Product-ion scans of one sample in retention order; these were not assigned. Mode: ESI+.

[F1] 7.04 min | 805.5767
184.072 121
746.480 44
746.599 28
746.623 31
747.608 999
805.567 103

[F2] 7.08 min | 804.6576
184.072 132
746.606 999

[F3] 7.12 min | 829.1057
184.073 999
186.077 132
463.330 248
651.529 176
787.501 184
812.611 498
812.641 157
813.614 165
814.618 155
822.613 344
823.555 162
823.616 397
824.618 633
829.115 248

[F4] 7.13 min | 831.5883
184.072 152
185.078 15
463.337 25
465.336 16
506.365 24
528.347 16
648.508 20
648.564 31
772.581 18
773.623 655
786.592 32
817.585 17
825.630 29
831.598 999

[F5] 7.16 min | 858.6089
184.073 84
675.533 30
799.521 47
800.614 999
858.605 411

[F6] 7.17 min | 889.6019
184.073 82
219.174 448
362.172 111
524.278 136
525.283 71
564.345 57
581.340 67
630.319 59
686.381 220
742.435 114
743.450 155
799.515 999
802.622 110
807.631 233

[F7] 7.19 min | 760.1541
124.999 24
184.073 999
185.075 106
742.624 34

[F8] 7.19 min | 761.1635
125.001 23
184.073 999
185.076 211
186.078 69
742.634 24
743.642 23

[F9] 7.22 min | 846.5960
184.072 115
663.540 24
763.609 27
787.526 27
788.616 999

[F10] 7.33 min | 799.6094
184.073 817
185.076 97
391.282 33
627.530 62
751.530 102
764.520 79
765.505 67
781.648 39
786.663 33
788.616 999
789.621 147
791.653 49

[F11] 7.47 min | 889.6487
184.073 81
770.525 41
788.609 54
798.486 31
798.523 47
802.640 181
807.663 39
816.627 57
821.648 50
829.520 37
831.695 301
836.625 26
860.636 24
889.640 999

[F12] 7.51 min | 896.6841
184.073 63
836.621 41
838.631 999

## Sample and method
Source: Mus musculus
Time: 16 weeks of age
Treatment: high-fat diet plus streptozotocin
Strain: C57BL/6
Material: plasma
Project: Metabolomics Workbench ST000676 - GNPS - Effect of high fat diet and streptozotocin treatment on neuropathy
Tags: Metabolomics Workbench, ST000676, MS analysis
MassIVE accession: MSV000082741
